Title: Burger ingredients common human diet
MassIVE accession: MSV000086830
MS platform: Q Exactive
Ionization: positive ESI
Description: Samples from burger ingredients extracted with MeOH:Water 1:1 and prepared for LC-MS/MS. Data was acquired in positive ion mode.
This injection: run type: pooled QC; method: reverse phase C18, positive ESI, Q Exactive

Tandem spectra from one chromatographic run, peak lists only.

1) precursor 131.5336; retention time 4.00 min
mass;norm. int.
72.9375;0.074
77.9992;0.034
78.9992;0.052
79.0182;0.030
86.0966;0.028
87.0043;0.111
88.0044;1.000
90.9479;0.032
97.0097;0.399
99.0136;0.029
113.9638;0.156
115.9642;0.258
116.9720;0.034

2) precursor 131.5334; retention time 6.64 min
mass;norm. int.
78.9992;0.042
87.0042;0.102
88.0044;1.000
97.0097;0.427
99.0136;0.027
111.0205;0.033
113.9638;0.064
115.9642;0.264
116.9722;0.036

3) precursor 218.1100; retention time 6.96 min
mass;norm. int.
114.9716;0.008
128.9509;0.042
135.9265;0.020
146.9615;0.011
153.9370;0.025
176.9721;0.103
194.9436;0.005
194.9827;0.017
200.1268;0.011
203.0856;0.204
218.1093;1.000

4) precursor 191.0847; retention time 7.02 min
mass;norm. int.
55.9911;0.010
57.0705;0.036
59.0497;0.211
74.0133;0.011
88.1013;0.011
105.9629;0.023
108.9044;0.072
113.9637;0.016
116.9663;0.036
139.9822;0.061
149.9309;0.062
167.9771;0.134
191.0857;1.000

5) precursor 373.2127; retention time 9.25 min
mass;norm. int.
74.0968;1.000
268.0972;0.567
286.1078;0.199
300.1234;0.121

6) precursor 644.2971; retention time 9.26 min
mass;norm. int.
268.0971;1.000
286.1077;0.279
300.1234;0.430

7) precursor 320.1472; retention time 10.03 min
mass;norm. int.
66.9225;0.024
85.8814;0.029
150.8771;0.029
292.1165;0.308
320.1473;1.000

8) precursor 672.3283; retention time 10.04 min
mass;norm. int.
268.0972;1.000
286.1077;0.308
314.1390;0.424

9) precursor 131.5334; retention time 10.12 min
mass;norm. int.
78.9991;0.055
87.0043;0.023
88.0044;1.000
97.0097;0.342
111.0204;0.062
115.9642;0.258
116.9722;0.039

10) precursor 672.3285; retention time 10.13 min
mass;norm. int.
268.0972;1.000
286.1077;0.307
314.1390;0.422

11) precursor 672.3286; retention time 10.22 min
mass;norm. int.
268.0972;1.000
286.1078;0.265
314.1390;0.335

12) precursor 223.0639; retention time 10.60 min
mass;norm. int.
73.0472;0.082
96.9721;0.266
112.9667;0.610
117.9454;0.117
130.9771;0.125
131.9779;0.077
140.9618;0.805
141.9833;0.085
149.0237;0.081
158.9716;0.508
176.9810;0.306
181.9867;0.090
195.0251;0.093
199.9970;0.314
209.0122;0.172
223.0638;1.000

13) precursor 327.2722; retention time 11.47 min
mass;norm. int.
69.0703;0.031
71.0860;0.038
77.0056;0.305
81.0701;0.023
83.0857;0.039
95.0161;1.000
97.1015;0.027
109.0317;0.024
111.1171;0.025
118.0322;0.089
147.0828;0.021
327.2728;0.399

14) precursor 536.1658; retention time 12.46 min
mass;norm. int.
73.0472;0.116
91.0575;0.126
114.0738;0.020
149.0451;0.287
167.0556;0.287
221.0843;0.044
223.0638;0.071
225.0427;0.029
239.0950;0.090
281.0512;0.196
283.0316;0.051
299.0622;1.000
344.9755;0.079
359.0300;0.099
415.0354;0.075

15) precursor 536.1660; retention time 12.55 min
mass;norm. int.
73.0471;0.126
91.0575;0.139
149.0450;0.288
167.0556;0.290
221.0846;0.053
223.0640;0.060
225.0432;0.054
239.0952;0.081
281.0514;0.240
283.0307;0.043
299.0620;1.000
344.9768;0.104
359.0289;0.075
415.0373;0.086
503.1082;0.022

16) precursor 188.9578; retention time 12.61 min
mass;norm. int.
106.9047;1.000
147.9313;0.745
165.9416;0.103
188.9583;0.031

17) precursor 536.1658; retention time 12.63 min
mass;norm. int.
73.0472;0.144
91.0575;0.155
149.0452;0.267
167.0557;0.300
221.0844;0.057
223.0643;0.050
225.0434;0.064
239.0955;0.069
281.0515;0.251
283.0314;0.060
299.0622;1.000
344.9769;0.097
359.0291;0.085
415.0385;0.087
503.1072;0.022

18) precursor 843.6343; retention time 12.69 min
mass;norm. int.
89.9858;0.028
119.9945;0.032
151.1675;0.067
155.0319;0.203
169.1769;0.041
173.0423;0.437
238.0873;0.030
299.1834;0.208
317.1941;0.050
422.1546;0.032
425.3242;1.000
443.3340;0.149
466.3532;0.039

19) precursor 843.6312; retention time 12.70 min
mass;norm. int.
59.0497;0.040
131.0597;0.038
151.1674;0.074
155.0324;0.183
157.0553;0.042
169.1788;0.050
173.0424;0.398
299.1831;0.305
317.1976;0.057
425.3236;1.000
443.3367;0.171
467.7364;0.045
553.1401;0.048
604.1077;0.046

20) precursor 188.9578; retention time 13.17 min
mass;norm. int.
106.9047;1.000
147.9313;0.824
165.9419;0.100
188.9575;0.052

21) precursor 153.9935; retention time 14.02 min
mass;norm. int.
71.9406;0.041
79.9968;0.031
80.9955;0.066
89.0021;0.336
90.0008;0.617
92.0061;0.117
98.0073;0.098
99.0061;0.171
101.0112;1.000
110.0164;0.088
112.0181;0.141
112.9668;0.064
113.0167;0.263
117.9596;0.118
118.9597;0.042
119.9572;0.163
135.9702;0.066
136.9708;0.030
137.9677;0.095
140.9756;0.039
141.9766;0.025
142.9731;0.063

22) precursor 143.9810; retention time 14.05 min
mass;norm. int.
59.0609;0.023
61.9283;0.142
70.0129;0.069
79.0181;0.147
80.0348;0.033
88.0231;0.044
91.0278;0.024
102.9545;0.217
116.9719;0.024
119.9685;0.027
120.9650;1.000
130.9607;0.024
143.9810;0.085

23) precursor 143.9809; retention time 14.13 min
mass;norm. int.
56.9653;0.126
61.0078;0.035
61.9283;0.030
70.0130;0.392
71.0110;0.024
79.0182;1.000
80.0162;0.067
82.0227;0.045
88.0233;0.316
89.0212;0.036
91.0279;0.135
100.0333;0.039
102.0338;0.024
102.9544;0.047
120.9650;0.235
143.9812;0.023

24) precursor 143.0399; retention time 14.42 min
mass;norm. int.
56.9653;0.079
61.0078;0.043
70.0130;0.426
79.0182;1.000
88.0233;0.296
100.1122;0.031
102.0131;0.025
114.1152;0.047
120.0237;0.118
